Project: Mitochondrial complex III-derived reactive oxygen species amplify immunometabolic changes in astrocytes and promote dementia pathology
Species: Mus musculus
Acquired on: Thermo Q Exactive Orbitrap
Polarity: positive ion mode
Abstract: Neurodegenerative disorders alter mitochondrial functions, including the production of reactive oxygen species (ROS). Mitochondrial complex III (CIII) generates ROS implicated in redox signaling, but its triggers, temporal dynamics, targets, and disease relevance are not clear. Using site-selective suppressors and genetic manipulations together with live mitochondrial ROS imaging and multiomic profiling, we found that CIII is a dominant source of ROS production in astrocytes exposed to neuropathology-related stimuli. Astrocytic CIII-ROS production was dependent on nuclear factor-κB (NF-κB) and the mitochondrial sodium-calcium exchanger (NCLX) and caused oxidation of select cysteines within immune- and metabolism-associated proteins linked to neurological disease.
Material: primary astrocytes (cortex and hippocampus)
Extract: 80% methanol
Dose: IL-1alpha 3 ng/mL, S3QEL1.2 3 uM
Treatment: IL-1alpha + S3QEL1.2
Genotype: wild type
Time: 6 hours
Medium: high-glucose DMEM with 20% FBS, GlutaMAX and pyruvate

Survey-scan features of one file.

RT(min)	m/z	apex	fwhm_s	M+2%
9.14	187.036	3.2e4	7	-
9.14	322.999	3.1e4	8	-
9.16	361.083	1.8e5	11	13
9.16	177.087	1.7e5	11	-
9.16	152.037	6.5e4	13	-
9.16	170.086	5.4e4	10	-
9.16	153.066	4.2e4	43	-
9.18	157.061	1.8e5	13	-
9.18	247.004	1.6e5	33	-
9.18	207.081	1.0e5	10	-
9.18	357.213	7.4e4	22	-
9.18	244.129	6.5e4	13	-
9.18	126.102	6.5e4	11	-
9.18	384.076	4.4e4	10	-
9.18	383.065	4.2e4	11	-
9.18	386.129	4.0e4	14	-
9.18	160.181	3.2e4	40	-
9.20	210.100	1.7e5	47	-
9.20	171.090	8.6e4	13	-
9.20	120.090	4.5e4	44	-
9.22	118.082	8.1e4	34	-
9.22	98.060	4.1e4	44	-
9.22	263.023	4.1e4	19	-
9.22	223.041	3.2e4	24	-
9.24	304.050	7.2e4	19	-
9.24	247.079	6.9e4	16	-
9.24	100.112	5.1e4	35	-
9.24	345.027	4.6e4	19	-
9.24	218.989	4.4e4	19	-
9.27	282.068	1.6e5	17	15
9.27	203.102	6.3e4	13	-
9.27	119.083	5.0e4	35	-
9.27	378.132	3.5e4	9	-
9.27	379.155	3.4e4	11	-
9.27	176.105	3.4e4	28	-
9.27	207.124	3.1e4	34	-
9.29	132.065	2.5e5	15	-
9.29	100.076	2.3e5	29	-
9.29	213.063	1.5e5	13	-
9.29	112.076	6.1e4	45	-
9.29	129.102	5.0e4	25	-
9.29	87.044	5.0e4	16	-
9.29	157.097	3.7e4	20	-
9.31	300.992	8.0e4	20	-
9.31	219.071	7.2e4	14	-
9.33	203.015	4.0e5	19	-
9.33	363.099	3.8e5	14	13
9.33	147.076	1.8e5	18	-
9.33	194.048	1.1e5	18	-
9.33	151.096	5.1e4	44	-
9.33	287.992	3.9e4	19	-
9.33	461.076	3.4e4	11	-
9.33	322.973	3.3e4	18	-
9.33	238.992	3.1e4	17	-
9.35	406.131	3.5e5	30	-
9.35	309.041	2.4e5	19	-
9.35	385.081	1.9e5	14	11
9.35	221.042	8.3e4	20	-
9.35	267.074	8.2e4	24	-
9.35	303.032	7.3e4	24	-
9.35	417.114	6.7e4	11	-
9.35	422.105	5.8e4	13	-
9.35	289.056	5.7e4	22	-
9.35	325.014	5.6e4	22	-
9.35	284.135	5.3e4	11	-
9.35	117.066	4.8e4	30	-
9.35	384.149	4.3e4	30	-
9.35	395.133	4.2e4	11	-
9.37	387.134	2.6e5	13	12
9.37	331.023	8.5e4	15	-
9.37	285.018	3.7e4	18	-
9.39	127.050	2.7e5	11	-
9.39	369.061	8.0e4	19	-
9.39	325.027	6.2e4	17	-
9.39	155.081	4.0e4	33	-
9.39	485.112	3.2e4	15	-
9.41	409.116	6.8e4	14	-
9.41	148.993	3.4e4	39	-
9.43	218.113	2.4e5	25	-
9.43	457.111	1.2e5	15	-
9.43	243.109	5.0e4	16	-
9.43	189.087	4.6e4	19	-
9.48	343.161	4.4e4	14	-
9.50	128.953	2.6e5	33	-
9.50	144.927	5.4e4	32	-
9.50	479.094	3.1e4	14	-
9.52	117.102	3.2e4	39	-
9.54	106.086	4.6e5	19	-
9.54	103.087	2.6e5	52	-
9.54	129.066	1.6e5	15	-
9.54	276.144	1.6e5	11	-
9.54	159.076	5.8e4	26	-
9.54	210.017	4.2e4	9	-
9.54	270.148	3.8e4	23	-
9.54	303.118	3.7e4	10	-
9.54	365.174	3.3e4	11	-
9.54	188.092	3.3e4	40	-
9.56	225.022	7.3e4	11	-
9.56	183.975	5.6e4	20	-
9.56	361.084	5.1e4	19	-
9.56	169.058	4.1e4	13	-
9.56	153.051	3.8e4	38	-
9.56	231.124	3.7e4	35	-
9.58	233.063	4.7e5	15	-
9.58	247.140	4.7e5	14	-
9.58	285.043	3.4e5	13	13
9.58	116.107	8.9e4	33	-
9.58	149.027	6.2e4	14	-
9.58	225.121	5.8e4	11	-
9.58	246.181	5.8e4	15	-
9.58	260.171	5.4e4	16	-
9.58	786.164	4.4e4	13	-
9.58	202.068	3.4e4	15	-
9.58	190.118	3.1e4	9	-
9.60	240.095	2.1e5	21	-
9.60	164.930	8.5e4	19	-
9.60	88.076	7.3e4	118	-
9.60	204.009	7.1e4	10	-
9.60	183.043	6.9e4	12	-
9.60	174.087	6.8e4	15	-
9.60	150.112	3.7e4	37	-
9.60	392.120	3.4e4	6	-
9.60	290.160	3.2e4	11	-
9.63	393.117	1.4e5	9	-
9.63	163.053	1.4e5	33	-
9.63	80.948	7.4e4	26	-
9.63	401.214	5.1e4	10	-
9.63	111.092	4.7e4	45	-
9.65	230.121	2.9e5	21	-
9.65	481.080	1.3e5	11	-
9.65	307.062	1.1e5	10	-
9.65	322.999	1.0e5	10	-
9.65	301.017	9.2e4	12	-
9.65	344.134	8.1e4	13	-
9.65	244.066	7.9e4	11	-
9.65	171.076	5.4e4	16	-
9.65	342.060	5.3e4	5	-
9.65	413.083	5.2e4	6	-
9.65	209.052	3.7e4	12	-
9.65	186.043	3.4e4	11	-
9.65	262.129	3.1e4	11	-
9.67	407.075	2.9e5	10	-
9.67	190.107	2.3e5	29	-
9.67	154.044	2.2e5	50	-
9.67	282.087	2.1e5	7	-
9.67	273.108	2.0e5	16	-
9.67	212.568	1.9e5	8	-
9.67	162.076	1.6e5	15	-
9.67	198.089	1.6e5	12	-
9.67	383.103	1.6e5	11	-
9.67	216.066	1.5e5	12	-
9.67	261.121	1.5e5	11	-
9.67	219.026	1.4e5	10	-
9.67	280.043	1.4e5	9	-
9.67	323.082	1.3e5	12	-
9.67	150.058	1.3e5	45	-
9.67	342.043	1.1e5	10	-
9.67	495.075	1.1e5	7	-
9.67	443.124	1.1e5	11	-
9.67	233.082	9.8e4	8	-
9.67	239.139	8.9e4	44	-
9.67	174.033	8.8e4	33	-
9.67	419.080	7.3e4	7	-
9.67	215.046	6.5e4	7	-
9.67	193.095	6.1e4	10	-
9.67	302.070	5.6e4	7	-
9.67	494.078	5.4e4	9	-
9.67	101.060	4.9e4	7	-
9.67	602.189	4.1e4	5	-
9.67	789.618	3.9e4	43	-
9.67	147.168	3.3e4	39	-
9.67	176.092	3.1e4	12	-
9.69	180.086	3.1e5	14	-
9.69	304.087	2.3e5	13	-
9.69	383.115	2.2e5	10	-
9.69	306.030	1.8e5	9	-
9.69	293.071	1.5e5	10	-
9.69	193.064	1.2e5	10	-
9.69	406.079	9.2e4	7	-
9.69	166.097	9.0e4	51	-
9.69	354.128	8.2e4	8	-
9.69	616.176	6.7e4	12	-
9.69	369.224	6.6e4	10	-
9.69	231.583	5.9e4	5	-
9.69	210.079	5.8e4	8	-
9.69	365.105	5.5e4	7	-
9.69	332.092	4.7e4	6	-
9.69	809.587	4.6e4	12	-
9.69	145.097	4.6e4	12	-
9.69	164.092	4.1e4	15	-
9.69	380.148	3.9e4	7	-
9.69	131.081	3.5e4	51	-
9.69	409.112	3.3e4	6	-
9.69	160.097	3.2e4	40	-
9.71	335.094	3.3e5	8	-
9.71	147.113	3.3e5	13	-
9.71	147.022	2.7e5	11	-
9.71	386.146	1.8e5	8	-
9.71	782.566	1.7e5	12	-
9.71	308.121	1.3e5	5	-
9.71	316.056	9.1e4	7	-
9.71	365.069	8.8e4	5	-
9.71	350.101	8.8e4	7	-
9.71	490.122	8.3e4	6	-
9.71	520.163	8.2e4	9	-
9.71	101.071	7.8e4	60	-
9.71	241.560	6.9e4	7	-
9.71	137.071	6.7e4	47	-
9.71	279.101	6.6e4	7	-
9.71	275.103	6.2e4	6	-
9.71	157.080	4.7e4	11	-
9.71	215.157	4.6e4	140	-
9.71	308.091	4.3e4	8	-
9.71	222.097	3.8e4	12	-
9.73	286.139	4.3e5	9	-
9.73	648.204	3.9e5	7	-
9.73	213.098	3.9e5	11	-
9.73	467.144	3.2e5	7	-
9.73	338.050	2.6e5	6	-
9.73	205.118	2.1e5	13	-
9.73	142.948	1.8e5	153	-
9.73	392.192	1.7e5	8	-
9.73	378.056	1.6e5	6	-
9.73	558.119	1.6e5	5	-
9.73	496.119	1.5e5	6	-
9.73	262.072	1.2e5	5	-
9.73	343.075	1.2e5	7	-
9.73	177.069	1.0e5	8	-
9.73	194.084	1.0e5	18	-
9.73	98.983	1.0e5	6	-
9.73	224.059	8.8e4	7	-
9.73	647.207	8.4e4	5	-
9.73	445.162	8.2e4	22	-
9.73	238.563	7.8e4	6	-
9.73	165.113	7.4e4	47	-
9.73	813.682	7.0e4	13	-
9.73	227.100	6.6e4	6	-
9.73	564.129	6.5e4	6	-
9.73	237.196	6.1e4	40	-
9.73	670.186	6.1e4	6	-
9.75	400.050	3.7e5	7	-
9.75	241.129	2.7e5	7	-
9.75	440.134	2.4e5	6	-
9.75	181.570	2.1e5	8	-
9.75	277.083	1.9e5	7	-
9.75	600.177	1.8e5	5	-
9.75	251.088	1.7e5	7	-
9.75	332.145	1.6e5	8	-
9.75	231.574	1.5e5	7	-
9.75	374.638	1.2e5	5	-
9.75	484.114	1.2e5	9	-
9.75	502.662	1.2e5	5	-
9.75	329.067	1.2e5	8	-
9.75	703.573	1.1e5	8	-
9.75	187.108	1.0e5	8	-
9.75	280.580	9.6e4	5	-
9.75	299.066	9.2e4	9	-
9.75	385.149	5.0e4	8	-
9.76	340.100	4.0e5	15	-
9.76	70.022	2.9e5	19	-
9.76	427.624	2.5e5	6	-
9.76	408.630	2.4e5	6	-
9.76	114.055	2.1e5	26	-
9.76	573.158	1.8e5	7	-
9.76	264.118	1.7e5	6	-
9.76	568.685	1.6e5	8	-
9.76	595.152	1.5e5	8	-
9.76	830.259	1.3e5	7	-
9.76	631.217	1.2e5	13	-
9.76	186.034	5.9e4	22	-
9.78	146.165	4.2e5	81	-
9.78	219.134	4.1e5	11	-
9.78	457.625	4.1e5	18	-
9.78	491.179	4.1e5	15	-
9.78	446.158	3.2e5	21	-
9.78	555.177	2.9e5	8	-
9.78	725.243	2.9e5	14	-
9.78	409.144	2.3e5	6	-
9.78	530.691	1.7e5	13	-
9.78	566.172	1.7e5	5	-
9.78	657.153	1.6e5	6	-
9.78	199.180	5.6e4	16	-
9.80	586.176	4.4e5	14	-
9.80	541.187	3.3e5	7	-
9.80	362.083	3.1e5	11	-
9.80	71.073	2.3e5	8	-
9.80	658.741	2.2e5	8	-
9.80	405.634	2.2e5	9	-
9.80	503.189	2.0e5	7	-
9.80	748.281	1.6e5	11	-
9.80	166.054	1.5e5	8	-
9.80	122.096	1.3e5	204	-
9.82	620.222	4.6e5	12	-
9.82	597.173	4.4e5	13	-
9.82	725.723	2.5e5	9	-
9.82	673.732	2.3e5	9	-
9.82	86.096	2.0e5	7	-
9.82	166.026	1.4e5	6	-
9.82	71.071	9.3e4	13	-
9.82	72.747	7.8e4	9	-
9.82	72.804	6.2e4	7	-
9.82	529.692	5.8e4	11	-
9.82	590.169	5.6e4	6	-
9.82	72.803	4.3e4	6	-
9.84	794.798	3.8e5	6	-
9.84	284.106	3.4e5	14	-
9.84	802.281	2.2e5	8	-
9.84	98.983	2.2e5	13	-
9.84	458.625	1.7e5	12	-
9.84	72.748	1.6e5	7	-
9.84	298.071	9.0e4	14	-
9.84	163.129	7.5e4	11	-
9.86	772.314	4.4e5	8	-
9.86	714.727	4.2e5	9	-
9.86	545.181	3.9e5	9	-
9.86	530.190	3.8e5	13	-
9.86	86.060	2.6e5	44	-
9.86	170.096	2.0e5	34	-
9.86	534.688	2.0e5	7	-
9.86	922.848	2.0e5	8	-
9.86	88.254	1.3e5	7	-
9.86	647.284	9.5e4	9	-
9.86	487.224	8.2e4	15	-
9.86	798.290	8.1e4	8	-
9.86	669.239	7.7e4	8	-
9.86	88.253	6.4e4	7	-
9.86	73.970	6.3e4	6	-
9.86	88.076	4.3e4	9	-
9.88	656.752	2.2e5	8	-
9.88	469.197	1.8e5	13	-
9.88	597.673	1.8e5	12	-
9.88	528.700	1.8e5	11	-
9.88	635.170	1.5e5	8	-
9.88	541.689	8.6e4	11	-
9.88	432.221	8.5e4	9	-
9.88	911.851	8.2e4	6	-
9.90	249.155	3.8e5	12	-
9.90	669.738	1.9e5	7	-
9.90	523.198	1.5e5	9	-
9.90	100.564	1.4e5	6	-
9.92	468.622	3.0e5	7	-
9.92	412.636	2.3e5	6	-
9.92	400.164	1.9e5	5	-
9.92	542.230	1.6e5	6	-
9.92	601.164	1.5e5	9	-
9.92	87.079	1.2e5	12	-
9.92	283.099	6.0e4	7	-
9.92	166.061	5.2e4	13	-
9.94	231.076	2.0e5	7	-
9.94	190.130	1.6e5	7	-
9.94	724.244	6.4e4	14	-
9.96	191.102	2.5e5	13	-
9.96	96.044	2.1e5	12	-
9.96	166.052	2.0e5	23	-
9.96	115.050	1.8e5	13	-
9.96	378.068	1.5e5	7	-
9.96	221.012	6.1e4	7	-
9.98	598.216	2.7e5	6	-
9.98	486.171	2.6e5	7	-
9.98	467.144	2.0e5	7	-
9.98	351.158	1.9e5	13	-
9.98	72.055	1.4e5	11	-
9.98	692.250	1.2e5	7	-
9.98	344.134	1.1e5	8	-
9.98	150.058	5.7e4	6	-
10.00	120.060	4.1e5	5	-
10.00	435.148	2.9e5	7	-
10.00	648.204	2.8e5	8	-
10.00	201.071	1.8e5	8	-
10.00	343.164	1.6e5	9	-
10.00	469.143	1.4e5	6	-
10.00	484.115	1.2e5	11	-
10.02	399.137	4.8e5	8	-
10.02	235.079	4.1e5	11	-
10.02	270.586	3.5e5	7	-
10.02	252.077	2.8e5	11	-
10.02	190.118	2.1e5	8	-
10.02	250.050	1.3e5	6	-
10.02	511.235	1.1e5	13	-
10.04	469.664	2.6e5	8	-
10.04	194.117	2.5e5	81	-
10.04	202.056	1.6e5	14	-
10.04	420.074	1.4e5	15	-
10.04	202.082	1.4e5	12	-
10.06	111.068	2.7e5	18	-
10.06	383.115	2.3e5	6	-
10.06	143.082	2.3e5	12	-
10.06	810.598	2.1e5	8	-
10.06	120.057	1.8e5	9	-
10.06	179.056	1.6e5	12	-
10.06	147.076	1.5e5	7	-
10.06	762.591	1.3e5	8	-
10.06	487.181	1.2e5	13	-
10.06	735.571	1.2e5	11	-
10.08	125.071	4.1e5	23	-
10.08	330.122	2.4e5	7	-
10.08	142.122	2.0e5	38	-
10.08	359.069	1.5e5	12	-
10.08	323.011	1.3e5	18	-
10.08	367.164	1.1e5	11	-
